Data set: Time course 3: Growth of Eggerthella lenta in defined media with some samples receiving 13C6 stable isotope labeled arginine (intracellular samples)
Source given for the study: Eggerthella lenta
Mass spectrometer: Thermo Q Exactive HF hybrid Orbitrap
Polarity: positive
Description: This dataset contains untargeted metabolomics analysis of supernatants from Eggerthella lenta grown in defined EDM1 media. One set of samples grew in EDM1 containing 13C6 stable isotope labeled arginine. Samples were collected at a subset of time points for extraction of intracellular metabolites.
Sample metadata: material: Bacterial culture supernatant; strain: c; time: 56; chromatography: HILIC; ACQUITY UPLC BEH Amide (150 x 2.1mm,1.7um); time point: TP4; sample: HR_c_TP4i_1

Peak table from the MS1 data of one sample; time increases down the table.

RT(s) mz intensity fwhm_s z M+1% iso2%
62 143.1263 6.6e5 2 - - -
62 313.1444 3.1e5 2 - - -
62 112.0757 2.4e5 8 - - -
63 464.7231 5.7e5 4 - - -
63 112.9559 4.4e5 6 - - -
63 244.8670 4.4e5 4 - - -
63 100.9569 3.5e5 6 - - -
63 314.0146 2.6e5 7 - - -
63 318.2276 2.6e5 5 - - -
63 142.9557 2.6e5 6 - - -
63 196.1805 2.4e5 7 - - -
63 536.7280 2.1e5 3 - - -
63 154.9671 1.9e5 3 - - -
64 116.9720 5.6e5 5 - - -
64 114.9563 5.6e5 6 - - -
64 133.9600 5.0e5 4 - - -
64 157.9740 4.6e5 19 - - -
64 473.2653 4.5e5 3 - - -
64 111.9684 4.4e5 8 - - -
64 135.0806 4.2e5 3 - - -
64 182.9940 4.1e5 6 - - -
64 96.9720 4.0e5 6 - - -
64 98.9693 3.9e5 6 - - -
64 288.1809 3.5e5 3 - - -
64 405.8244 3.2e5 4 - - -
64 332.9116 2.8e5 5 - - -
64 435.8199 2.7e5 5 - - -
64 107.0856 2.6e5 5 - - -
64 88.9321 2.6e5 8 - - -
64 89.9399 2.5e5 5 - - -
64 181.1226 2.2e5 4 - - -
64 125.9724 2.2e5 5 - - -
64 316.7972 2.2e5 3 - - -
64 390.7975 2.0e5 3 - - -
64 432.8227 2.0e5 3 - - -
64 394.7942 1.9e5 3 - - -
64 294.2278 1.8e5 4 - - -
64 255.1592 1.5e5 4 - - -
64 250.8586 1.1e5 3 - - -
64 301.2850 6.5e5 3 - - -
64 370.3321 5.2e5 3 - - -
64 207.1593 5.2e5 3 - - -
64 211.1694 3.6e5 3 - - -
64 303.9042 3.3e5 5 - - -
64 115.9642 3.0e5 4 - - -
64 334.2227 2.4e5 5 - - -
64 224.1860 2.3e5 4 - - -
64 429.3693 2.2e5 4 - - -
64 121.1012 2.2e5 7 - - -
64 302.2327 2.2e5 3 - - -
64 107.0703 2.1e5 8 - - -
64 484.3848 2.0e5 3 - - -
64 197.0011 1.5e5 4 - - -
65 142.9913 5.1e5 6 - - -
65 182.9758 4.1e5 19 - - -
65 105.0700 3.9e5 4 - - -
65 95.0856 3.7e5 5 - - -
65 413.3737 3.5e5 3 - - -
65 306.9019 2.0e5 3 - - -
65 136.0759 1.6e5 6 - - -
65 393.2859 1.5e5 3 - - -
65 246.1704 6.3e5 3 - - -
65 294.1912 5.9e5 2 - - -
65 288.2172 2.7e5 4 - - -
65 120.0809 2.5e5 43 - - -
65 141.9897 2.0e5 6 - - -
65 292.2121 1.9e5 4 - - -
65 183.0301 1.5e5 16 - - -
65 160.9646 1.5e5 3 - - -
67 455.3458 6.2e5 3 - - -
67 352.3212 5.2e5 2 - - -
67 227.1643 5.0e5 2 - - -
67 790.5892 5.0e5 2 - - -
67 326.2541 4.9e5 3 - - -
67 492.3647 4.2e5 2 - - -
67 414.3702 4.2e5 2 - - -
67 474.2493 4.2e5 2 - - -
67 97.0649 3.8e5 6 - - -
67 419.3169 3.5e5 2 - - -
67 268.2119 2.8e5 4 - - -
67 115.0755 2.7e5 3 - - -
67 155.1068 2.6e5 3 - - -
67 109.1013 2.6e5 6 - - -
67 211.1333 2.4e5 2 - - -
67 424.3634 1.9e5 6 - - -
67 392.2645 1.6e5 7 - - -
67 307.2479 6.2e5 2 - - -
67 437.3743 6.2e5 2 1 43 -
67 172.1334 5.6e5 3 - - -
67 314.3055 5.6e5 2 - - -
67 330.3006 5.4e5 2 - - -
67 463.3435 5.2e5 2 2 70 -
67 476.2650 5.0e5 2 - - -
67 99.5123 5.0e5 6 - - -
67 135.1017 4.9e5 2 - - -
67 237.1695 4.5e5 2 - - -
67 73.0649 4.4e5 3 - - -
67 170.1176 4.3e5 4 - - -
67 182.1905 4.1e5 4 - - -
67 178.1078 4.1e5 2 - - -
67 111.0203 4.1e5 4 - - -
67 280.2483 4.0e5 2 - - -
67 336.2383 3.9e5 5 - - -
67 184.1336 3.8e5 4 - - -
67 84.0809 3.8e5 8 - - -
67 182.9621 3.7e5 7 - - -
67 96.9610 3.5e5 7 - - -
67 416.3738 3.5e5 2 - - -
67 97.5145 3.4e5 2 - - -
67 448.2332 3.4e5 2 - - -
67 163.9907 3.4e5 2 - - -
67 210.1708 3.1e5 2 - - -
67 776.5729 3.1e5 2 - - -
67 99.0135 2.9e5 6 - - -
67 128.0707 2.7e5 10 - - -
67 86.0601 2.5e5 11 - - -
67 129.9587 2.5e5 42 - - -
67 185.9835 2.3e5 32 - - -
67 366.2491 2.2e5 3 - - -
67 320.2068 1.9e5 3 - - -
67 139.9988 1.7e5 5 - - -
67 141.0911 1.7e5 5 - - -
67 408.7879 1.7e5 4 - - -
67 224.1285 1.6e5 3 - - -
67 122.9641 1.6e5 4 - - -
68 402.3582 6.6e5 2 - - -
68 230.1757 6.6e5 3 - - -
68 130.1592 5.8e5 4 - - -
68 212.1649 5.2e5 3 - - -
68 111.0441 3.7e5 2 - - -
68 105.0448 3.3e5 9 - - -
68 184.5399 3.3e5 3 - - -
68 313.3214 3.2e5 3 - - -
68 131.1068 3.1e5 2 - - -
68 95.0492 3.1e5 11 - - -
68 275.2330 2.4e5 2 - - -
68 170.0271 2.4e5 11 - - -
68 274.2742 2.2e5 7 - - -
68 341.9241 2.1e5 6 - - -
68 356.0443 2.1e5 6 - - -
68 100.5101 2.0e5 6 - - -
68 77.0374 1.7e5 13 - - -
69 142.0039 3.9e5 5 - - -
69 158.0965 1.4e5 2 - - -
69 144.0657 1.2e5 5 - - -
69 73.0843 1.2e5 22 - - -
69 118.9430 9.8e4 17 - - -
69 117.1024 7.3e4 6 - - -
69 214.0707 6.2e5 5 - - -
69 148.1333 5.3e5 5 - - -
69 223.1546 3.0e5 3 - - -
69 166.0978 2.1e5 2 - - -
69 94.0653 1.3e5 6 - - -
69 89.1074 1.3e5 7 - - -
69 145.9897 1.2e5 15 - - -
69 165.1389 8.4e4 5 - - -
69 437.1789 7.9e4 4 - - -
70 216.1600 1.3e5 2 - - -
70 198.1491 1.2e5 3 - - -
70 104.0707 9.6e4 5 - - -
71 172.9566 6.1e5 8 - - -
71 355.8766 3.9e5 5 - - -
71 90.0550 3.6e5 9 - - -
71 501.8072 1.8e5 3 - - -
71 394.9078 1.5e5 4 - - -
71 373.8873 1.5e5 4 - - -
71 136.0620 1.2e5 14 - - -
71 102.0550 1.1e5 11 - - -
71 148.1122 1.0e5 27 - - -
71 217.0979 9.6e4 13 - - -
71 119.0717 9.3e4 3 - - -
71 84.0446 7.7e4 4 - - -
71 220.1704 7.4e4 6 - - -
71 154.1592 6.9e4 19 - - -
71 286.2743 5.7e5 4 1 15 -
71 224.0124 3.2e5 18 - - -
71 198.1769 2.9e5 20 - - -
71 137.0002 2.9e5 13 - - -
71 196.1593 2.4e5 37 - - -
71 431.8242 2.4e5 6 - - -
71 173.9850 1.4e5 5 - - -
71 313.9290 1.3e5 8 - - -
71 304.9028 1.2e5 6 - - -
71 233.9151 1.1e5 4 - - -
71 314.8501 1.1e5 11 - - -
71 362.8026 1.0e5 6 - - -
71 197.1674 9.7e4 4 - - -
71 120.1035 9.6e4 10 - - -
71 104.9590 9.3e4 10 - - -
71 400.8221 8.9e4 11 - - -
71 272.9027 8.9e4 33 - - -
71 150.0584 8.9e4 8 - - -
71 97.0762 8.5e4 16 - - -
71 233.1222 8.3e4 3 - - -
71 130.1228 7.8e4 4 - - -
72 299.9130 5.8e5 6 - - -
72 128.9509 5.4e5 9 - - -
72 327.9185 3.8e5 6 - - -
72 318.8869 2.5e5 6 - - -
72 137.9877 2.2e5 5 - - -
